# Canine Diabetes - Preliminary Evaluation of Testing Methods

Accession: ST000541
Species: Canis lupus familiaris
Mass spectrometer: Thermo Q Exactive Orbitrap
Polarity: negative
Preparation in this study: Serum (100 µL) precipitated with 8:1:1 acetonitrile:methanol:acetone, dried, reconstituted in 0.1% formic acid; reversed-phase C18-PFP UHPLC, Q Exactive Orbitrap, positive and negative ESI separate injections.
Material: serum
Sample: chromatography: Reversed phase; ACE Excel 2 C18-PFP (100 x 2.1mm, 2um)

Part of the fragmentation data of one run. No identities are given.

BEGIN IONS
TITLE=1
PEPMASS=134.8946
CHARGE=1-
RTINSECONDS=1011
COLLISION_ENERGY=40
99.9257 7
134.8946 100
END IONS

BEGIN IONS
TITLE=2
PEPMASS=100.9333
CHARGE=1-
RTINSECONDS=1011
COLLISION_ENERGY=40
83.9305 1
92.0820 2
100.9334 100
END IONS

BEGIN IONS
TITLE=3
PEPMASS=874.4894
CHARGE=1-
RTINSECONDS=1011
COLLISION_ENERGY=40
65.9238 2
92.0845 2
99.9251 2
116.9287 100
154.1261 2
439.3490 2
750.5198 3
780.7623 3
END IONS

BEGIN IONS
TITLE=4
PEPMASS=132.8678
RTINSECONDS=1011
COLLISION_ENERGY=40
97.9312 1
132.8680 100
END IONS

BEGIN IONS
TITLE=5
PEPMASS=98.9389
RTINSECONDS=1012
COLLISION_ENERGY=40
77.1062 1
81.9363 1
98.9389 100
END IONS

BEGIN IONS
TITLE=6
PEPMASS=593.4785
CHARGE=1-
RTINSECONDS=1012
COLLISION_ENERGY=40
133.9847 42
175.8716 41
396.8572 45
545.8495 46
593.4748 100
END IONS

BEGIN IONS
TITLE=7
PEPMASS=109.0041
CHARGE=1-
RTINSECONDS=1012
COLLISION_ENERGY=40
64.9453 45
67.0295 26
92.0798 32
92.0862 100
END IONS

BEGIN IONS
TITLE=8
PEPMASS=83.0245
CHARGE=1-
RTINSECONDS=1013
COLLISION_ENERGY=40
54.9428 1
66.9588 2
68.0010 2
83.0247 100
END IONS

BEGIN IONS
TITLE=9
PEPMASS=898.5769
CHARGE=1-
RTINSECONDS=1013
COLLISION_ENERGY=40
92.0837 10
93.8583 8
112.9857 100
114.9342 12
116.9284 82
450.1765 9
452.1396 8
726.6602 10
END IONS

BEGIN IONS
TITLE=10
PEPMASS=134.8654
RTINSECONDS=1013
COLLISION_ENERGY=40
99.9257 21
134.8657 100
END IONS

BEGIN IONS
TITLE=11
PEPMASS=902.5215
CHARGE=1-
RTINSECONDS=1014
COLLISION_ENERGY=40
92.0841 9
99.9256 8
116.9286 100
END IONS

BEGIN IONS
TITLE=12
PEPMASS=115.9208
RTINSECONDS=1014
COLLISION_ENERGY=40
89.0142 1
97.9311 10
99.9257 100
END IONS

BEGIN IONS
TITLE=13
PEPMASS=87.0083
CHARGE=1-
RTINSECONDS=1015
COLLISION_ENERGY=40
52.1454 10
54.1054 8
56.3530 9
74.5739 10
87.0083 100
END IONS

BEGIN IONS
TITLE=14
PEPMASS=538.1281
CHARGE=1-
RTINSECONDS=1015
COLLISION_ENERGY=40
99.9258 100
225.7630 23
236.9503 20
447.3541 23
END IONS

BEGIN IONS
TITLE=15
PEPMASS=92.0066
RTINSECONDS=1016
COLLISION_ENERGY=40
64.0060 1
65.0139 100
END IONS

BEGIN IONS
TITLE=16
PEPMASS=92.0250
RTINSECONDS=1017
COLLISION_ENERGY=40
65.0139 100
92.0252 25
END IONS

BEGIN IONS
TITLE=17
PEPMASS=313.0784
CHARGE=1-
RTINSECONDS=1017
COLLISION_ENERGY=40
58.0411 2
74.9902 38
91.0217 100
92.0842 35
93.0013 34
100.9335 4
115.0654 3
115.9212 5
116.9285 6
END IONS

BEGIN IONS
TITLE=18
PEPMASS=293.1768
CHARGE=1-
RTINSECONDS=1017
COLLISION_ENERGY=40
58.0344 56
61.0835 65
199.8509 67
221.1553 100
254.0335 69
END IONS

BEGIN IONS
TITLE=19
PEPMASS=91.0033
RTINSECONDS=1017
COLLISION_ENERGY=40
61.2345 92
65.0141 97
77.6296 100
END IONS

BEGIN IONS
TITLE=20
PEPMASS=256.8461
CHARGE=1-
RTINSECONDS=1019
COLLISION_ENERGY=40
92.0844 3
99.9259 6
116.9286 100
END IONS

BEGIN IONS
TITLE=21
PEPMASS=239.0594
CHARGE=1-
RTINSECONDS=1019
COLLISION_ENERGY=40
74.9902 13
91.0217 15
93.0014 12
102.9565 2
115.9206 3
116.9284 6
149.0095 9
194.9057 3
223.0292 100
224.0297 2
END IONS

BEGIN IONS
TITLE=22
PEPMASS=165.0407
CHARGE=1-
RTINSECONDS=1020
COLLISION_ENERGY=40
66.0092 6
74.9903 16
91.0218 7
92.0843 6
93.0010 8
116.9286 8
121.0293 6
149.0096 100
165.0409 18
END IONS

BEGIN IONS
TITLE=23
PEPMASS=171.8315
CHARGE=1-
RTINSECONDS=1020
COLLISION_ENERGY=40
50.7489 6
54.6328 6
85.5865 6
105.4047 6
105.7958 7
116.1917 7
134.8657 99
136.8631 100
157.3979 7
171.8312 14
END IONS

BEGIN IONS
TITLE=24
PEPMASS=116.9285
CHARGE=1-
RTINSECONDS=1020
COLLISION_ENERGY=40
92.0816 1
99.9258 35
100.9261 1
116.9286 100
END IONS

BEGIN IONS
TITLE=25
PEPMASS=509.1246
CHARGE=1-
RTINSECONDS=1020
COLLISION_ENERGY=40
71.0095 17
92.0843 25
99.9258 100
166.1657 20
177.9021 30
177.9371 19
194.9065 29
220.8605 20
470.5169 25
509.1252 33
END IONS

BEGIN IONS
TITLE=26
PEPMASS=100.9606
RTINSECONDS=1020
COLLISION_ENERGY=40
83.9305 6
100.9608 100
END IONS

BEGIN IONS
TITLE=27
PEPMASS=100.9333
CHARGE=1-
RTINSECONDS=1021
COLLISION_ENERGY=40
57.9927 92
74.0034 100
END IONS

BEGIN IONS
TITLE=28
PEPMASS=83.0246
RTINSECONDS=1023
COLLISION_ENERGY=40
68.0009 4
83.0246 100
END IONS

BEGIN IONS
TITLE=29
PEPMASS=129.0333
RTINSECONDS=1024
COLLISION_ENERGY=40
64.0060 10
65.0139 20
74.0030 7
76.0061 7
89.0141 33
90.0095 11
102.0101 15
102.0222 76
103.0176 22
129.0332 100
END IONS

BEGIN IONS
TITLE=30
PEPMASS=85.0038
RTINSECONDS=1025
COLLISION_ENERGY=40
57.9927 6
85.0039 100
END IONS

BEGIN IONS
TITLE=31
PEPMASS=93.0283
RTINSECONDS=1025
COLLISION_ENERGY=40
50.0028 2
64.0060 4
65.0139 100
65.9979 23
66.0089 7
66.0172 7
END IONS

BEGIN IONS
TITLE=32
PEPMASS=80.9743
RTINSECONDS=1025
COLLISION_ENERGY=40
54.9324 48
65.0094 100
78.0700 48
END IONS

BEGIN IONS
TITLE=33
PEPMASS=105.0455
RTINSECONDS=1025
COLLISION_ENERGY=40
50.0027 4
64.0061 28
64.0186 29
65.0139 100
65.9979 19
77.0141 8
78.0218 84
79.0298 21
90.0097 4
105.0455 59
END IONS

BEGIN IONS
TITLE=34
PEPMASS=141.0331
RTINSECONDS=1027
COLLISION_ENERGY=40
64.0062 2
65.0139 17
72.9051 2
88.0064 2
89.0142 22
90.0095 21
99.9254 6
113.0146 15
114.0098 100
115.0298 10
END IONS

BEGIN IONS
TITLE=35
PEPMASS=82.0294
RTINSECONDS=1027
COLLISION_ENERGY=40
54.0037 4
59.8971 4
65.0137 8
65.9977 7
82.0292 100
END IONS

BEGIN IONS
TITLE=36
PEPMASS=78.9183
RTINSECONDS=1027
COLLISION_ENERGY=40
50.0028 5
64.0061 79
77.0140 24
78.9185 100
END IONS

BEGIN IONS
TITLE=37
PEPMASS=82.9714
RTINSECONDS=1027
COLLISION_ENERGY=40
68.0010 100
END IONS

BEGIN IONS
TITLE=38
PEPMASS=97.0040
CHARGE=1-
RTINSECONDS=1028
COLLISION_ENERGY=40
68.0136 4
69.0090 21
97.0041 100
END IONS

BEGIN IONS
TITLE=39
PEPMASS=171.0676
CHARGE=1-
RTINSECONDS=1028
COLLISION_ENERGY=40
57.0728 58
65.0139 100
81.9212 61
83.9537 74
90.0091 65
92.0824 74
120.0207 64
171.0671 77
END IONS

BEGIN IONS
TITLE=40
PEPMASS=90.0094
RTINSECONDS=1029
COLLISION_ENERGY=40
62.0029 4
64.0060 1
90.0094 100
END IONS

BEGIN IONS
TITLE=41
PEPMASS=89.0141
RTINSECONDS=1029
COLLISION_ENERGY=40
50.0028 1
62.0030 14
89.0142 100
END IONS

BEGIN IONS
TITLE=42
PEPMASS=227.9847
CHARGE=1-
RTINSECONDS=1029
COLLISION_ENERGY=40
71.0358 43
113.9925 60
129.0074 43
161.9936 71
179.9836 100
END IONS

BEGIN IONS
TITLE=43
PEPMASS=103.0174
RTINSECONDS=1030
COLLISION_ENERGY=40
50.0029 29
59.0131 30
76.0060 80
88.0064 12
103.0176 100
END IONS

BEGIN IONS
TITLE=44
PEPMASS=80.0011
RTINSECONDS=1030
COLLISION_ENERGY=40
64.0060 36
77.0140 13
80.0013 100
END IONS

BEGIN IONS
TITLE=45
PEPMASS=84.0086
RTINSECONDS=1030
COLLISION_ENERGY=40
72.9529 100
END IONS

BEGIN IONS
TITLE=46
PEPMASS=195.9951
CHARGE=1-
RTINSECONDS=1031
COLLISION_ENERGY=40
50.4589 89
92.0829 93
140.6517 100
174.3791 100
182.9420 95
END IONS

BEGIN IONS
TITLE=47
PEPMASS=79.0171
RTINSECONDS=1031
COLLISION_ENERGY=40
50.4565 5
51.6606 4
56.0692 4
64.0061 100
65.4579 5
76.6399 4
77.0141 17
79.0172 32
END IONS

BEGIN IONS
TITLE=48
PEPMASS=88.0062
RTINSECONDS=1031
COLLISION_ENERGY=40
62.0030 4
88.0064 100
END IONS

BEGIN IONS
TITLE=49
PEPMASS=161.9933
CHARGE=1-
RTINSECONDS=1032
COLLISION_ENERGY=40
96.0123 72
125.0159 73
149.1763 74
159.1115 73
161.9936 100
END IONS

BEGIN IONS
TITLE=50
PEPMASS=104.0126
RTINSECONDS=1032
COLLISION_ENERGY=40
50.0027 29
64.0061 53
76.0062 14
104.0126 100
END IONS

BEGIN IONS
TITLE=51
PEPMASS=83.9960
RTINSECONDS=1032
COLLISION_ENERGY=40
50.0383 56
83.9963 100
END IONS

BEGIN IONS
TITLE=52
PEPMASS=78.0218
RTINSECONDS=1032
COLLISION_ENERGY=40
50.0028 86
50.2386 64
58.8797 65
59.9847 100
63.9823 81
66.8755 67
END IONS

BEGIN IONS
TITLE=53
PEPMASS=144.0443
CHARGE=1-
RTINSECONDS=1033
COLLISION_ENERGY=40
65.0146 52
92.0844 84
116.0254 100
142.1217 51
144.0452 93
END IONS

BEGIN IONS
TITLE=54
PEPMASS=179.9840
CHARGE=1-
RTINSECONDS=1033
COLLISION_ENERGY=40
53.4227 78
55.0048 91
66.3044 72
73.0519 83
95.7591 88
102.1436 81
108.5506 85
113.9923 100
115.8087 90
123.5617 82
END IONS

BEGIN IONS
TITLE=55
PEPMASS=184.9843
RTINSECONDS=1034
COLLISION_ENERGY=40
70.9038 7
103.0989 6
118.9929 100
141.8356 7
184.9852 36
END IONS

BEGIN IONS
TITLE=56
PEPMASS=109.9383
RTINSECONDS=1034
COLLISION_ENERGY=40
58.0291 100
60.9872 30
73.0432 24
83.0248 99
109.9387 56
END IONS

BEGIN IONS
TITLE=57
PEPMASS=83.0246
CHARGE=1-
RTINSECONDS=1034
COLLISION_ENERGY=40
74.0772 6
83.0246 100
END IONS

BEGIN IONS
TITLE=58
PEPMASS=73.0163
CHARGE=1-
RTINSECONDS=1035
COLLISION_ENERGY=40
54.1854 39
64.7377 40
73.0163 100
END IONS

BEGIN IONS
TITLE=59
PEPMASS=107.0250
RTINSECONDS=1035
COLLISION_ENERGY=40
55.9764 46
64.0061 63
65.0137 69
65.9978 100
79.0295 71
96.9949 48
END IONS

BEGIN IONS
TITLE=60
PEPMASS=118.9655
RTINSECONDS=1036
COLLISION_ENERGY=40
72.9721 23
76.9853 3
87.0580 3
90.0097 4
92.0250 3
118.9655 100
END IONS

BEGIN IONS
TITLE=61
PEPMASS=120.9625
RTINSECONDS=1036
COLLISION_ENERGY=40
58.0198 6
65.0142 6
65.9980 9
66.0092 11
72.9458 6
74.9688 16
80.0737 6
93.0203 26
100.8709 7
120.9625 100
END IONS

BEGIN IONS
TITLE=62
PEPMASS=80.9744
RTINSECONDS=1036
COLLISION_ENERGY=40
80.0011 2
80.9164 100
81.0453 5
END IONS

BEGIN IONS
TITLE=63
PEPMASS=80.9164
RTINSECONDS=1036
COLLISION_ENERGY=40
80.0012 5
80.9164 100
81.0453 7
END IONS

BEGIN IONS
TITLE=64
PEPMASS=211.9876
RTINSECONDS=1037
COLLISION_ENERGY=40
74.3272 93
76.5141 96
78.7833 93
135.1501 100
139.7556 93
140.1651 96
152.2417 85
188.4296 95
199.2973 87
END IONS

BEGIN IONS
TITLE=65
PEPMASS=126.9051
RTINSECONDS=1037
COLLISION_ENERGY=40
62.1970 8
63.1540 10
74.3497 8
77.9119 8
79.1315 9
82.6519 8
110.1623 8
126.9052 100
END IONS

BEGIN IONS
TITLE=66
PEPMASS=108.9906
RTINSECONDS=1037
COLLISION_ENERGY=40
72.4064 85
75.2690 87
81.3364 84
108.9905 100
END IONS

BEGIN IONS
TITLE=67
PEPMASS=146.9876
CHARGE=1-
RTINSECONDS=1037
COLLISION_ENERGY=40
68.2940 72
74.8988 73
123.6282 69
146.9870 100
END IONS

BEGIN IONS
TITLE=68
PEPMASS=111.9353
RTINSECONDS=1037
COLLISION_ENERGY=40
51.1284 68
60.4073 71
79.9571 74
82.6864 77
85.6016 75
91.8782 67
98.3645 76
111.9354 100
END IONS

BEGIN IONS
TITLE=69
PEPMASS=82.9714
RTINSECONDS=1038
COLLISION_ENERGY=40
66.1535 100
66.6648 91
END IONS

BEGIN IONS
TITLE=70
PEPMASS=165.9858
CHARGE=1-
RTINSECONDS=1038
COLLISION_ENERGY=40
66.2451 95
112.1639 100
131.9100 92
144.7629 97
END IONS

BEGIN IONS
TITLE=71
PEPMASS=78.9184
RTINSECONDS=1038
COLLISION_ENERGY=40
63.4542 1
64.0060 6
66.5591 1
78.9185 100
END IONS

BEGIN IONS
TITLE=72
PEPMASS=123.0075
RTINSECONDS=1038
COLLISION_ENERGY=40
58.0600 59
65.9979 100
74.3521 68
101.7327 70
END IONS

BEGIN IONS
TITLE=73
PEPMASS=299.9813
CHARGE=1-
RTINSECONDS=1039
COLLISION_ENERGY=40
59.8738 69
72.9642 98
75.6297 70
84.3012 100
100.0854 79
104.3778 71
167.3914 77
188.4860 77
214.1982 81
221.6507 75
END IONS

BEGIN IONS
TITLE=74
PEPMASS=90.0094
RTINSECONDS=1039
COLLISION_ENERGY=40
54.0321 2
57.9068 2
62.0028 2
65.0811 1
82.9820 1
90.0094 100
END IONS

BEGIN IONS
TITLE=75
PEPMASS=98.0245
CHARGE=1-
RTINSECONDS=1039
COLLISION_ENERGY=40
98.0246 100
END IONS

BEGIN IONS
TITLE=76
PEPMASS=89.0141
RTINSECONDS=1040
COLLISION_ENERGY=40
62.0032 14
78.0703 3
89.0143 100
END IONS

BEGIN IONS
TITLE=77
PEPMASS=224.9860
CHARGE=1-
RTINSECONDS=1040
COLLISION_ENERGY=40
53.2660 67
72.9771 62
83.5632 82
93.0010 82
158.9943 100
176.3006 76
END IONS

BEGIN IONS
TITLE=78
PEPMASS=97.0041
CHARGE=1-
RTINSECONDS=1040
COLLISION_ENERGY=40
65.1118 84
69.3686 99
70.7410 91
71.6333 79
80.6587 77
92.0849 100
END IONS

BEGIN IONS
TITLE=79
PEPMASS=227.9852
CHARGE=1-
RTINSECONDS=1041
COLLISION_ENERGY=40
92.0832 31
113.9924 100
123.9944 28
151.9890 28
161.9936 98
178.8477 32
179.9849 52
END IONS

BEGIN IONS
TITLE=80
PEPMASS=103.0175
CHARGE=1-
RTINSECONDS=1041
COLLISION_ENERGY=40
52.9862 53
76.0062 100
78.4509 61
103.0177 86
END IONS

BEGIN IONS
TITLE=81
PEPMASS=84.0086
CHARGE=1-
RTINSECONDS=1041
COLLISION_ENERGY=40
51.0720 100
51.2416 89
65.4725 87
69.2995 95
72.2891 89
END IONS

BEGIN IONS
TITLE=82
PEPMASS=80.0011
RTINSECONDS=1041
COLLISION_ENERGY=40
64.0062 18
80.0013 100
END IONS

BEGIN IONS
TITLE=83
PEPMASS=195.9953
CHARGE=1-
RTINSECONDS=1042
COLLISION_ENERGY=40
53.5045 94
60.6153 100
70.7117 84
71.5865 85
80.7246 92
132.1418 100
END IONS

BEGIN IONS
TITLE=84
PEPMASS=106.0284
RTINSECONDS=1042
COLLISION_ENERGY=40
50.7861 22
60.3023 22
64.5557 25
74.3632 24
92.0832 100
END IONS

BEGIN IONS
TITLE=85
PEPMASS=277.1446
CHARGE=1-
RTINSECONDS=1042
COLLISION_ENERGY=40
61.3219 77
72.4941 100
108.6149 75
108.8224 78
129.9310 88
END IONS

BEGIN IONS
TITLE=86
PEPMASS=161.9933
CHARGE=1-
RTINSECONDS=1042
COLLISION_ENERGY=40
75.0194 47
75.9900 46
92.0833 71
113.9923 100
161.9938 70
END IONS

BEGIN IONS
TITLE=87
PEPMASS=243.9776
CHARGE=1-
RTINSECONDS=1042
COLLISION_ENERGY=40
56.1802 77
69.5874 90
79.4217 83
81.8504 80
92.0832 100
94.6752 73
196.2924 77
225.5992 78
235.5977 86
241.4496 77
END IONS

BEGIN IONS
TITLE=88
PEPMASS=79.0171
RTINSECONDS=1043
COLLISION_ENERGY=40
56.5917 24
64.0060 100
79.0172 43
END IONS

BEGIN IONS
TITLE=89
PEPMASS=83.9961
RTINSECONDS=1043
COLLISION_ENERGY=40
56.6410 72
57.5807 82
68.1278 82
72.3544 68
73.9032 83
78.5464 74
83.9961 100
END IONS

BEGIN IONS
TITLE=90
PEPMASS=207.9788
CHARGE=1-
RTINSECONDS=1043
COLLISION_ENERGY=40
79.3321 84
86.4725 72
92.0837 100
94.5932 72
152.8582 71
183.0109 75
END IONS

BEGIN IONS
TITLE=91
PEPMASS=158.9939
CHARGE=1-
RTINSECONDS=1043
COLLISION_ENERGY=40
54.6570 69
112.7195 100
END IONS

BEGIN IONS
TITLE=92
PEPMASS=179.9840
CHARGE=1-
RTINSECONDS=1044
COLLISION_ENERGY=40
57.1682 58
114.9156 62
179.9846 100
END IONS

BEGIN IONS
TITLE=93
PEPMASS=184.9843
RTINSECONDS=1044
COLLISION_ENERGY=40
92.0828 8
107.0763 6
118.9929 100
134.8944 6
167.0733 5
184.9843 23
END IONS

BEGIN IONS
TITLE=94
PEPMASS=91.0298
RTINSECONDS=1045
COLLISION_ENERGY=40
64.0187 16
65.0140 82
86.0378 13
91.0299 100
END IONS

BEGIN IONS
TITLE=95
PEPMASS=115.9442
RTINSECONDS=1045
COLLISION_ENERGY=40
50.4086 18
56.5426 16
89.0145 100
99.9258 25
101.3076 18
109.5268 17
END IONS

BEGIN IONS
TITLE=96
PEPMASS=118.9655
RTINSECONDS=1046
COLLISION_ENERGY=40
51.9297 3
64.6394 3
72.9721 31
79.1822 3
90.7301 3
118.9655 100
END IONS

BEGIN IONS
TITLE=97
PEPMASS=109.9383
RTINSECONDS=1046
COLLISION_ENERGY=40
52.0439 6
72.9831 6
75.0469 6
109.9383 100
END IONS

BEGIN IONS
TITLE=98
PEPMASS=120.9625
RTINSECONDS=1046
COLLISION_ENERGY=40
70.4989 8
74.9692 11
77.0702 8
82.8244 8
104.3757 8
120.9625 100
END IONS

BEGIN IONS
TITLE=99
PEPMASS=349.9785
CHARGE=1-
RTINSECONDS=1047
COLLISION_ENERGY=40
91.9902 100
215.8423 83
291.3526 93
330.1121 98
END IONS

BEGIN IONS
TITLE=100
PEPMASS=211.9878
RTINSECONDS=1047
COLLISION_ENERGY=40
88.8687 37
92.0840 100
95.9880 34
166.0012 38
END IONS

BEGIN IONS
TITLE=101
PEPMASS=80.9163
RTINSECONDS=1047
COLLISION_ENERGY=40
60.4511 2
65.2267 1
80.9164 100
END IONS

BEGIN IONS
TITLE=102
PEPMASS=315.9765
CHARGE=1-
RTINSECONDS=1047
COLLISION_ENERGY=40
52.0742 89
55.2049 85
65.5169 91
69.2624 85
78.7284 80
80.5592 80
85.8490 90
110.6971 94
157.5429 100
180.8479 89
END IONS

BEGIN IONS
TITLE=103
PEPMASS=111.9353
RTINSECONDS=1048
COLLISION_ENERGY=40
55.8629 85
59.4746 79
92.0865 87
98.5490 82
111.9354 100
END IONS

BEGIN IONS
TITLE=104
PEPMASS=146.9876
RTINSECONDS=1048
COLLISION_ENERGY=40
52.5986 75
119.3798 74
127.7411 100
139.0122 80
143.1737 93
144.4649 92
END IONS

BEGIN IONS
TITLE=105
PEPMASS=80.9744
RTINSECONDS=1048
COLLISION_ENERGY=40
50.8284 86
63.4523 90
74.9857 100
END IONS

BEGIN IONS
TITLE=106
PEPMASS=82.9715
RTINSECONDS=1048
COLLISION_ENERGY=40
55.0624 89
71.9053 100
71.9087 100
END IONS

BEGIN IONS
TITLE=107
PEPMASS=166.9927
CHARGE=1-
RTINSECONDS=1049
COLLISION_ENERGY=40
58.6847 69
61.8931 80
69.2563 70
70.2040 81
72.5210 80
110.8209 77
124.5405 73
166.9925 100
END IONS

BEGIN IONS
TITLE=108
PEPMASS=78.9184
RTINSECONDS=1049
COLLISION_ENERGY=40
54.3977 2
55.4751 1
59.9873 2
64.0061 7
78.9185 100
END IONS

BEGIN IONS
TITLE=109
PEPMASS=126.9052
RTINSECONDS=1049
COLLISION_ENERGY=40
92.0844 60
92.0925 15
96.9569 13
126.9050 100
END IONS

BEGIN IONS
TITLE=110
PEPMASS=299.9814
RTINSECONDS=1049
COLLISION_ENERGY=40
82.7902 100
112.0505 92
119.4864 99
216.7336 96
217.7926 88
END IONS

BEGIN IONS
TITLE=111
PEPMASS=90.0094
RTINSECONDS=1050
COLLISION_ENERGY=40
62.0028 2
62.9352 2
76.9734 2
90.0094 100
END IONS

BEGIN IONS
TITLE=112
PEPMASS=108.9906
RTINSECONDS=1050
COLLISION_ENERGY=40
50.0524 93
58.4484 100
70.5181 95
END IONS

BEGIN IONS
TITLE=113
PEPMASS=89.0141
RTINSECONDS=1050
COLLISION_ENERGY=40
60.9042 4
62.0031 7
89.0141 100
END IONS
